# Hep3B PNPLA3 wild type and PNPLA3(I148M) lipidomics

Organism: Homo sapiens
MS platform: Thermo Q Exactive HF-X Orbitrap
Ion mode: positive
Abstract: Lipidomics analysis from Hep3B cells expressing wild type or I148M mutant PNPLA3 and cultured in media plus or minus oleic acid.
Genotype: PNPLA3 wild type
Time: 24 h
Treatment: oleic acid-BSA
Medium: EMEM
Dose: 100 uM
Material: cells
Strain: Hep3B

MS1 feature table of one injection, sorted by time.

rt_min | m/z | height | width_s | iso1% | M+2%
19.48 | 226.9511 | 5.4e5 | 12 | - | -
19.50 | 951.7405 | 7.5e6 | 5 | 62 | 23
19.50 | 996.8002 | 4.8e6 | 5 | 74 | -
19.50 | 683.6081 | 4.2e6 | 254 | - | -
19.50 | 967.7141 | 3.1e6 | 5 | 79 | 29
19.50 | 1565.4134 | 2.6e6 | 5 | 95 | 57
19.50 | 1002.8114 | 1.8e6 | 8 | 62 | -
19.50 | 887.7082 | 1.7e6 | 5 | 50 | -
19.50 | 913.7248 | 1.1e6 | 13 | - | -
19.50 | 914.7285 | 9.9e5 | 5 | - | -
19.50 | 914.7781 | 8.0e5 | 11 | 79 | -
19.50 | 867.6739 | 7.1e5 | 4 | - | -
19.50 | 801.6892 | 5.3e5 | 9 | - | -
19.51 | 837.6932 | 4.0e6 | 8 | 64 | 18
19.51 | 856.7386 | 3.8e6 | 6 | - | -
19.51 | 888.7630 | 2.8e6 | 9 | 55 | 26
19.51 | 1395.0046 | 2.3e6 | 12 | 92 | -
19.51 | 369.3512 | 2.1e6 | 9 | 32 | -
19.51 | 863.7089 | 1.9e6 | 6 | 58 | -
19.51 | 853.6669 | 1.4e6 | 7 | - | -
19.51 | 516.5137 | 1.2e6 | 5 | - | -
19.51 | 419.3151 | 1.2e6 | 128 | - | -
19.51 | 813.6836 | 1.1e6 | 22 | - | -
19.51 | 993.7282 | 1.1e6 | 6 | - | -
19.51 | 1548.3856 | 1.0e6 | 4 | 124 | 59
19.51 | 1485.0513 | 9.9e5 | 11 | - | -
19.51 | 931.9157 | 8.8e5 | 5 | - | -
19.51 | 239.1486 | 6.2e5 | 8 | - | -
19.51 | 723.5102 | 6.1e5 | 11 | - | -
19.51 | 703.5394 | 5.3e5 | 7 | - | -
19.53 | 968.9161 | 2.5e6 | 5 | 64 | -
19.53 | 977.7550 | 2.2e6 | 5 | 82 | -
19.53 | 951.8836 | 2.2e6 | 5 | 64 | -
19.53 | 863.7505 | 8.9e5 | 13 | - | -
19.53 | 533.4557 | 6.7e5 | 10 | - | -
19.53 | 726.6912 | 5.9e5 | 5 | - | -
19.53 | 1028.8276 | 5.7e5 | 5 | - | -
19.54 | 970.7850 | 2.6e6 | 5 | 87 | -
19.54 | 1403.9930 | 1.8e6 | 8 | 69 | 46
19.54 | 969.8353 | 1.8e6 | 18 | 63 | -
19.54 | 1001.8229 | 1.1e6 | 9 | - | -
19.54 | 563.5032 | 9.6e5 | 5 | - | -
19.54 | 383.3303 | 9.4e5 | 6 | - | -
19.54 | 1425.9771 | 8.1e5 | 5 | 97 | -
19.54 | 984.8005 | 6.2e5 | 7 | - | -
19.54 | 424.3625 | 5.3e5 | 6 | - | -
19.56 | 703.6255 | 5.9e6 | 264 | - | -
19.56 | 1451.9882 | 1.6e6 | 9 | 84 | -
19.56 | 1397.0138 | 8.9e5 | 10 | - | -
19.57 | 1430.0096 | 3.8e6 | 9 | 80 | 42
19.57 | 982.8762 | 6.7e5 | 8 | - | -
19.59 | 926.7802 | 5.5e6 | 5 | 59 | 23
19.59 | 891.6833 | 5.5e6 | 7 | 82 | 26
19.59 | 1456.0236 | 3.0e6 | 11 | 97 | 48
19.59 | 912.8019 | 1.8e6 | 5 | 86 | -
19.59 | 719.6489 | 1.4e6 | 88 | - | -
19.59 | 863.2892 | 1.2e6 | 5 | - | -
19.59 | 1268.1599 | 1.1e6 | 5 | - | -
19.59 | 878.3138 | 1.1e6 | 7 | - | -
19.59 | 1025.8293 | 6.6e5 | 7 | - | -
19.59 | 879.3306 | 6.5e5 | 4 | - | -
19.59 | 217.6899 | 6.4e5 | 4 | - | -
19.60 | 917.6981 | 5.9e6 | 6 | 60 | 26
19.60 | 571.4726 | 2.6e6 | 4 | 40 | -
19.60 | 938.8164 | 2.0e6 | 6 | 61 | -
19.60 | 1723.4733 | 2.0e6 | 4 | 153 | -
19.60 | 704.6299 | 1.5e6 | 216 | - | -
19.60 | 1250.1364 | 1.4e6 | 5 | 97 | -
19.60 | 1478.0077 | 1.3e6 | 7 | - | -
19.60 | 854.7306 | 1.3e6 | 4 | - | -
19.60 | 1754.4487 | 1.2e6 | 4 | 107 | -
19.60 | 960.7995 | 9.8e5 | 10 | - | -
19.60 | 679.6339 | 7.9e5 | 25 | - | -
19.60 | 217.6846 | 7.2e5 | 5 | - | -
19.60 | 546.2847 | 6.8e5 | 17 | - | -
19.60 | 686.6561 | 6.3e5 | 28 | - | -
19.61 | 952.7952 | 5.4e6 | 6 | 69 | -
19.61 | 1749.4888 | 3.2e6 | 4 | 117 | -
19.61 | 1775.5034 | 2.7e6 | 5 | 117 | 105
19.61 | 879.7429 | 1.9e6 | 8 | - | -
19.61 | 597.4875 | 1.9e6 | 5 | 55 | -
19.61 | 904.6740 | 1.8e6 | 5 | - | -
19.61 | 888.9694 | 1.6e6 | 6 | - | -
19.61 | 937.7977 | 1.3e6 | 5 | - | -
19.61 | 905.6896 | 1.3e6 | 5 | - | -
19.61 | 1697.4592 | 1.1e6 | 4 | - | -
19.61 | 651.5340 | 1.1e6 | 7 | - | -
19.61 | 282.2788 | 1.0e6 | 17 | - | -
19.63 | 928.7435 | 4.0e6 | 5 | 41 | -
19.63 | 943.7152 | 3.0e6 | 4 | 84 | -
19.63 | 1802.5222 | 2.6e6 | 4 | 64 | -
19.63 | 978.8120 | 2.2e6 | 4 | 89 | -
19.63 | 625.5184 | 1.7e6 | 11 | - | -
19.63 | 1801.5219 | 1.4e6 | 6 | - | -
19.64 | 1647.4421 | 2.2e6 | 4 | 104 | -
19.64 | 701.5826 | 1.2e6 | 4 | - | -
19.64 | 986.8850 | 7.4e5 | 12 | - | -
19.66 | 1699.4728 | 7.0e6 | 5 | 110 | -
19.66 | 1673.4583 | 4.1e6 | 4 | 141 | -
19.66 | 862.7832 | 3.4e6 | 8 | 49 | -
19.66 | 827.6552 | 3.2e6 | 6 | - | -
19.66 | 821.6685 | 2.4e6 | 5 | - | -
19.66 | 814.8992 | 1.7e6 | 5 | - | -
19.67 | 841.6674 | 6.2e6 | 8 | 55 | -
19.67 | 658.5958 | 2.1e6 | 23 | - | -
19.67 | 205.1807 | 1.8e6 | 10 | - | -
19.67 | 820.3129 | 1.6e6 | 5 | - | -
19.67 | 384.3254 | 9.8e5 | 52 | - | -
19.69 | 850.7519 | 5.9e6 | 4 | 61 | -
19.69 | 1602.3797 | 5.0e6 | 6 | 124 | 78
19.69 | 815.6517 | 4.0e6 | 5 | 54 | -
19.69 | 520.5084 | 3.6e6 | 5 | - | -
19.69 | 821.8142 | 3.5e6 | 5 | - | -
19.69 | 836.7670 | 2.7e6 | 5 | - | -
19.69 | 788.2140 | 2.1e6 | 4 | - | -
19.69 | 801.3117 | 1.8e6 | 4 | - | -
19.69 | 205.4366 | 1.6e6 | 8 | - | -
19.69 | 205.1860 | 1.5e6 | 14 | - | -
19.69 | 205.4317 | 1.4e6 | 6 | - | -
19.70 | 1545.3949 | 6.1e6 | 4 | 107 | 46
19.70 | 578.5222 | 5.8e6 | 5 | - | -
19.70 | 1628.3940 | 5.4e6 | 7 | 123 | 54
19.70 | 813.9060 | 2.9e6 | 4 | - | -
19.70 | 1576.3684 | 2.5e6 | 4 | 145 | -
19.70 | 803.7108 | 1.8e6 | 6 | - | -
19.72 | 1655.4171 | 4.8e6 | 8 | - | -
19.72 | 773.6623 | 3.4e6 | 3 | - | -
19.72 | 1654.4161 | 2.9e6 | 8 | - | -
19.72 | 829.7268 | 1.9e6 | 10 | - | -
19.73 | 551.4965 | 4.6e6 | 8 | 26 | -
19.73 | 854.0010 | 2.2e6 | 15 | - | -
19.73 | 904.7878 | 2.0e6 | 10 | - | -
19.73 | 211.9356 | 1.2e6 | 11 | - | -
19.73 | 211.9405 | 1.1e6 | 12 | - | -
19.75 | 211.6900 | 1.4e6 | 13 | - | -
19.76 | 1681.4311 | 4.0e6 | 10 | - | -
19.78 | 927.7409 | 6.8e6 | 5 | 62 | 29
19.78 | 902.7802 | 6.4e6 | 13 | 67 | -
19.78 | 623.5027 | 3.3e6 | 5 | - | -
19.78 | 978.8114 | 2.6e6 | 5 | - | -
19.78 | 943.7141 | 2.5e6 | 6 | 77 | -
19.78 | 888.7977 | 2.5e6 | 11 | - | -
19.78 | 1732.4584 | 1.7e6 | 9 | - | -
19.78 | 1461.0523 | 1.6e6 | 9 | - | -
19.78 | 438.3785 | 1.3e6 | 46 | - | -
19.78 | 830.7306 | 1.1e6 | 10 | - | -
19.79 | 901.7254 | 7.1e6 | 5 | 64 | -
19.79 | 846.6778 | 5.1e6 | 9 | 53 | -
19.79 | 879.7338 | 4.3e6 | 9 | - | -
19.79 | 952.7976 | 3.5e6 | 5 | - | -
19.79 | 1777.5187 | 3.5e6 | 7 | - | -
19.79 | 1779.5276 | 2.7e6 | 5 | - | -
19.79 | 917.6997 | 1.9e6 | 4 | - | -
19.79 | 869.6879 | 1.7e6 | 9 | - | -
19.79 | 211.6845 | 1.6e6 | 11 | - | -
19.79 | 302.7940 | 1.5e6 | 15 | - | -
19.79 | 806.7215 | 1.3e6 | 6 | - | -
19.81 | 867.6830 | 4.5e6 | 15 | - | -
19.81 | 718.6456 | 3.1e6 | 108 | - | -
19.81 | 1706.4456 | 2.4e6 | 7 | 129 | 60
19.81 | 684.6112 | 2.4e6 | 102 | - | -
19.81 | 218.1938 | 1.0e6 | 9 | - | -
19.82 | 665.5979 | 5.3e6 | 161 | - | -
19.82 | 1250.1375 | 3.4e6 | 6 | 87 | -
19.82 | 1680.4313 | 3.1e6 | 10 | - | -
19.82 | 1656.4202 | 2.7e6 | 12 | - | -
19.82 | 1267.1609 | 2.5e6 | 5 | - | -
19.82 | 918.7013 | 1.9e6 | 3 | - | -
19.82 | 339.2891 | 1.6e6 | 8 | - | -
19.82 | 701.6542 | 1.4e6 | 8 | - | -
19.82 | 1422.0232 | 1.3e6 | 5 | - | -
19.82 | 556.4414 | 1.1e6 | 21 | - | -
19.84 | 813.9092 | 2.2e6 | 5 | - | -
19.84 | 839.5963 | 1.9e6 | 17 | - | -
19.84 | 1682.4376 | 1.8e6 | 9 | - | -
19.84 | 760.5829 | 1.6e6 | 22 | - | -
19.84 | 880.3561 | 1.6e6 | 8 | - | -
19.84 | 827.6549 | 1.5e6 | 5 | - | -
19.84 | 855.0191 | 1.3e6 | 6 | - | -
19.84 | 878.7725 | 1.2e6 | 5 | - | -
19.85 | 868.6866 | 3.2e6 | 13 | - | -
19.85 | 1638.4627 | 1.5e6 | 5 | - | -
19.87 | 729.6564 | 2.0e6 | 21 | - | -
19.87 | 986.8173 | 1.5e6 | 5 | - | -
19.88 | 893.6995 | 4.9e6 | 11 | 49 | 26
19.88 | 928.7938 | 4.7e6 | 10 | 69 | 38
19.88 | 552.5062 | 1.5e6 | 13 | - | -
19.88 | 1730.5167 | 1.5e6 | 10 | - | -
19.88 | 866.2712 | 9.8e5 | 5 | - | -
19.90 | 859.7577 | 4.9e6 | 5 | - | -
19.90 | 1423.0360 | 4.6e6 | 15 | 83 | 56
19.90 | 919.7137 | 3.2e6 | 6 | 86 | -
19.90 | 889.7675 | 2.2e6 | 4 | - | -
19.90 | 855.7432 | 2.0e6 | 17 | - | -
19.90 | 627.5345 | 1.6e6 | 7 | - | -
19.90 | 865.2810 | 1.5e6 | 8 | - | -
19.90 | 724.6044 | 1.4e6 | 6 | - | -
19.90 | 960.8008 | 9.9e5 | 5 | - | -
19.91 | 1449.0513 | 6.7e6 | 14 | 93 | 39
19.91 | 955.8136 | 2.5e6 | 5 | - | -
19.91 | 702.5363 | 1.6e6 | 11 | - | -
19.91 | 384.3255 | 1.4e6 | 15 | - | -
19.93 | 599.5028 | 6.1e6 | 6 | 47 | -
19.93 | 940.3191 | 3.2e6 | 3 | - | -
19.93 | 957.3998 | 3.0e6 | 4 | - | -
19.93 | 890.9582 | 1.7e6 | 4 | - | -
19.93 | 719.6482 | 1.4e6 | 14 | - | -
19.93 | 701.5823 | 1.3e6 | 14 | - | -
19.93 | 290.2684 | 7.9e5 | 7 | - | -
19.94 | 1004.8265 | 7.0e6 | 5 | 54 | -
19.94 | 969.7296 | 5.9e6 | 5 | 68 | 37
19.94 | 1803.5381 | 5.3e6 | 7 | 171 | -
19.94 | 1879.5696 | 5.0e6 | 5 | 163 | 105
19.94 | 1458.0392 | 2.3e6 | 12 | 78 | -
19.94 | 990.8438 | 2.1e6 | 6 | 73 | -
19.94 | 1478.0788 | 2.1e6 | 13 | - | -
19.94 | 237.1957 | 1.8e6 | 5 | - | -
19.94 | 856.7464 | 1.7e6 | 10 | - | -
19.94 | 956.7657 | 9.7e5 | 5 | - | -
19.96 | 649.5187 | 5.6e6 | 5 | 53 | -
19.96 | 214.4113 | 4.2e6 | 8 | - | -
19.96 | 1791.5410 | 3.6e6 | 5 | 113 | 86
19.96 | 932.7772 | 3.1e6 | 5 | - | -
19.96 | 237.2022 | 1.3e6 | 5 | - | -
19.96 | 1771.4816 | 1.3e6 | 5 | - | -
19.96 | 1784.4893 | 1.1e6 | 7 | - | -
19.97 | 1853.5518 | 7.1e6 | 5 | 117 | 89
19.97 | 1739.5064 | 7.1e6 | 4 | 91 | 81
19.97 | 1765.5237 | 6.6e6 | 6 | 119 | 88
19.97 | 1828.5400 | 5.1e6 | 4 | 116 | -
19.97 | 978.8100 | 4.6e6 | 5 | 72 | -
19.97 | 1777.5221 | 4.5e6 | 6 | 111 | -
19.97 | 943.7145 | 4.0e6 | 6 | 76 | -
19.97 | 815.7810 | 2.6e6 | 5 | - | -
19.97 | 963.8174 | 2.5e6 | 15 | 71 | -
19.97 | 874.7257 | 1.4e6 | 6 | - | -
19.97 | 865.7673 | 1.4e6 | 6 | - | -
19.97 | 230.6923 | 1.3e6 | 3 | - | -
19.99 | 535.4714 | 6.9e6 | 8 | 49 | -
19.99 | 984.8765 | 6.7e6 | 150 | 45 | -
19.99 | 589.5183 | 5.9e6 | 7 | 43 | -
19.99 | 1689.4906 | 4.2e6 | 8 | 127 | 88
19.99 | 1652.4806 | 4.2e6 | 5 | 62 | -
19.99 | 813.6920 | 4.0e6 | 7 | 51 | -
19.99 | 523.4713 | 3.8e6 | 5 | - | -
19.99 | 1713.4900 | 2.8e6 | 3 | 164 | -
19.99 | 509.4563 | 2.7e6 | 5 | - | -
19.99 | 1625.4601 | 2.5e6 | 5 | 117 | 62
19.99 | 906.7609 | 1.7e6 | 5 | - | -
19.99 | 829.6662 | 1.1e6 | 5 | - | -
19.99 | 338.3413 | 9.2e5 | 12 | - | -
19.99 | 730.6577 | 8.7e5 | 13 | - | -
20.00 | 551.5029 | 4.0e6 | 7 | - | -
20.00 | 623.5022 | 3.0e6 | 6 | - | -
20.00 | 1663.4766 | 2.9e6 | 7 | 121 | 67
20.00 | 537.4868 | 2.3e6 | 5 | - | -
20.00 | 683.6564 | 2.1e6 | 126 | - | -
20.00 | 1679.4958 | 2.0e6 | 5 | - | -
20.00 | 917.7982 | 2.0e6 | 12 | 79 | -
20.00 | 1452.0591 | 1.1e6 | 5 | - | -
20.02 | 839.7091 | 7.6e6 | 10 | 45 | 16
20.02 | 665.6544 | 3.9e6 | 26 | - | -
20.02 | 890.7791 | 3.6e6 | 7 | 48 | -
20.02 | 901.7269 | 3.6e6 | 5 | 63 | -
20.02 | 962.8162 | 2.9e6 | 13 | - | -
20.02 | 881.6988 | 1.9e6 | 10 | 65 | -
20.02 | 880.3542 | 1.2e6 | 5 | - | -
20.02 | 663.6391 | 1.1e6 | 5 | - | -
20.03 | 851.7090 | 4.3e6 | 6 | - | -
20.03 | 856.6874 | 1.2e6 | 7 | - | -
20.03 | 548.4748 | 1.0e6 | 4 | - | -
20.03 | 1433.0272 | 9.8e5 | 11 | - | -
20.05 | 916.7925 | 3.0e6 | 13 | - | -
20.05 | 815.6999 | 1.3e6 | 5 | - | -
20.06 | 865.7252 | 6.2e6 | 9 | 60 | -
20.06 | 891.7401 | 4.2e6 | 5 | 56 | -
20.06 | 587.5025 | 2.1e6 | 5 | - | -
20.06 | 614.4832 | 1.7e6 | 10 | - | -
20.06 | 658.5959 | 1.6e6 | 22 | - | -
20.06 | 1500.0709 | 1.3e6 | 7 | 103 | -
20.06 | 724.6040 | 1.3e6 | 6 | - | -
20.06 | 419.3151 | 1.2e6 | 6 | - | -
20.06 | 725.6877 | 1.2e6 | 5 | - | -
20.08 | 699.6029 | 3.1e6 | 21 | 59 | -
20.09 | 1006.8418 | 3.6e6 | 6 | 70 | 43
20.09 | 1768.5382 | 3.2e6 | 13 | 73 | -
20.09 | 971.7460 | 2.9e6 | 7 | 83 | -
20.09 | 1794.5556 | 2.2e6 | 7 | 84 | -
20.09 | 679.5666 | 2.0e6 | 6 | - | -
20.09 | 600.4675 | 1.5e6 | 8 | - | -
20.09 | 759.6705 | 1.4e6 | 4 | - | -
20.09 | 704.6289 | 1.3e6 | 9 | - | -
20.09 | 246.1011 | 1.3e6 | 19 | - | -
20.09 | 707.6056 | 1.1e6 | 4 | - | -
20.09 | 906.7116 | 8.3e5 | 4 | - | -
20.09 | 227.0701 | 6.4e5 | 4 | - | -
20.11 | 933.0777 | 4.7e6 | 5 | 66 | -
20.11 | 916.6403 | 4.7e6 | 4 | - | -
20.11 | 966.8443 | 3.9e6 | 6 | - | -
20.11 | 917.6294 | 3.1e6 | 4 | - | -
20.11 | 942.3020 | 1.7e6 | 6 | - | -
20.11 | 959.4460 | 1.6e6 | 4 | - | -
20.12 | 965.8289 | 2.7e6 | 5 | - | -
20.12 | 1836.5312 | 2.5e6 | 5 | 118 | 96
20.12 | 231.1956 | 2.1e6 | 5 | - | -
20.12 | 924.2891 | 1.8e6 | 4 | - | -
20.12 | 1863.5481 | 1.6e6 | 3 | - | -
20.12 | 584.4726 | 1.2e6 | 9 | - | -
20.13 | 907.7739 | 5.4e6 | 6 | 61 | 30
20.13 | 919.7149 | 3.6e6 | 10 | 67 | -
20.13 | 1811.5153 | 2.8e6 | 5 | 72 | -
20.13 | 939.8119 | 2.6e6 | 22 | - | -
20.13 | 702.6502 | 2.3e6 | 121 | - | -
20.13 | 231.2025 | 2.2e6 | 4 | - | -
20.13 | 963.9055 | 1.7e6 | 26 | - | -
20.13 | 231.4468 | 1.6e6 | 5 | - | -
20.13 | 973.7499 | 1.2e6 | 5 | - | -
20.15 | 1779.5390 | 7.6e6 | 3 | 158 | -
20.15 | 651.5338 | 5.3e6 | 5 | 60 | 24
20.15 | 599.5023 | 4.4e6 | 3 | - | -
20.15 | 1883.6031 | 3.1e6 | 3 | 101 | 57
20.15 | 940.8265 | 1.8e6 | 5 | - | -
20.15 | 231.4531 | 1.3e6 | 5 | - | -
20.15 | 237.9505 | 1.0e6 | 5 | - | -
20.16 | 881.7507 | 3.9e6 | 18 | 59 | -
20.18 | 1704.5104 | 5.0e6 | 5 | - | -
20.19 | 904.7953 | 5.2e6 | 6 | 60 | -
20.21 | 875.6880 | 6.5e6 | 13 | - | -
20.21 | 831.7415 | 4.3e6 | 9 | - | -
20.21 | 218.6921 | 3.2e6 | 13 | - | -
20.22 | 1711.4820 | 4.2e6 | 13 | - | -
20.22 | 274.2738 | 3.7e6 | 272 | - | -
20.22 | 850.8252 | 3.5e6 | 6 | - | -
20.24 | 883.4155 | 5.1e6 | 6 | - | -
20.24 | 218.6982 | 3.0e6 | 13 | - | -
20.24 | 1680.3754 | 2.9e6 | 6 | - | -
20.24 | 218.9433 | 2.8e6 | 10 | - | -
20.24 | 916.8320 | 2.6e6 | 10 | - | -
20.24 | 302.7929 | 2.3e6 | 15 | - | -
20.25 | 882.4015 | 7.0e6 | 6 | - | -
20.25 | 867.2663 | 6.9e6 | 5 | - | -
20.25 | 856.0492 | 6.3e6 | 7 | 61 | -
20.25 | 841.5849 | 6.2e6 | 6 | - | -
20.25 | 868.2587 | 4.5e6 | 8 | - | -
20.25 | 858.7605 | 3.5e6 | 11 | - | -
20.25 | 815.8972 | 3.2e6 | 4 | - | -
20.25 | 829.7018 | 2.9e6 | 6 | - | -
20.25 | 212.4447 | 2.7e6 | 9 | - | -
20.25 | 302.7883 | 2.1e6 | 26 | - | -
20.27 | 848.6925 | 7.1e6 | 7 | - | -
20.27 | 842.5756 | 3.3e6 | 11 | - | -
20.27 | 212.1940 | 2.8e6 | 10 | - | -
20.27 | 339.2892 | 2.2e6 | 12 | - | -
20.27 | 212.4394 | 2.2e6 | 11 | - | -
20.29 | 214.4104 | 5.5e6 | 14 | - | -
20.29 | 1685.4633 | 4.8e6 | 6 | - | -
20.29 | 1737.4956 | 3.1e6 | 7 | - | -
20.30 | 827.7100 | 5.2e6 | 10 | 67 | -
20.30 | 908.7596 | 2.2e6 | 11 | - | -
20.32 | 214.4148 | 5.1e6 | 7 | - | -
20.32 | 1756.5413 | 3.0e6 | 5 | - | -
20.32 | 1807.5674 | 3.0e6 | 5 | 102 | -
20.32 | 225.2017 | 1.7e6 | 9 | - | -
20.32 | 225.1961 | 1.7e6 | 8 | - | -
20.33 | 1781.5517 | 3.6e6 | 5 | - | -
20.33 | 1684.4616 | 2.9e6 | 5 | - | -
20.34 | 860.7677 | 4.2e6 | 6 | 44 | -
20.34 | 900.8826 | 3.1e6 | 7 | - | -
20.34 | 1736.4921 | 2.3e6 | 6 | - | -
20.34 | 925.7506 | 1.9e6 | 4 | - | -
20.36 | 869.6985 | 2.7e6 | 13 | - | -
20.36 | 746.6603 | 2.5e6 | 5 | - | -
20.36 | 684.6114 | 2.2e6 | 21 | - | -
20.36 | 1762.5094 | 2.0e6 | 5 | 131 | -
20.38 | 895.7146 | 4.9e6 | 14 | 61 | -
20.38 | 1693.5211 | 4.8e6 | 9 | 107 | 86
20.38 | 963.9052 | 2.1e6 | 17 | - | -
20.38 | 1667.5064 | 1.9e6 | 10 | 142 | -
20.38 | 1477.0820 | 1.8e6 | 9 | - | -
20.38 | 570.4571 | 1.6e6 | 17 | - | -
20.38 | 591.5341 | 1.6e6 | 3 | - | -
20.39 | 1835.5986 | 6.0e6 | 4 | 119 | 65
20.39 | 982.8393 | 5.5e6 | 4 | - | -
20.39 | 947.7440 | 4.6e6 | 3 | - | -
20.39 | 883.7749 | 4.3e6 | 10 | 42 | -
20.39 | 927.7104 | 3.6e6 | 3 | - | -
20.39 | 901.7002 | 3.2e6 | 3 | - | -
20.39 | 910.7881 | 3.1e6 | 9 | - | -
20.39 | 1789.5264 | 3.0e6 | 3 | - | -
20.39 | 700.6065 | 1.5e6 | 15 | - | -
20.40 | 956.8250 | 5.1e6 | 6 | 80 | -
20.40 | 921.7293 | 3.7e6 | 7 | 74 | -
20.40 | 834.7555 | 2.7e6 | 5 | - | -
20.40 | 1452.0693 | 1.6e6 | 5 | - | -
20.43 | 1774.5800 | 4.4e6 | 9 | - | -
20.43 | 909.7303 | 3.5e6 | 5 | 82 | -
20.43 | 313.3208 | 2.2e6 | 21 | - | -
20.43 | 1765.5240 | 1.9e6 | 7 | - | -
20.45 | 1719.5365 | 7.2e6 | 14 | 121 | 73
20.45 | 944.8254 | 7.0e6 | 4 | 64 | -
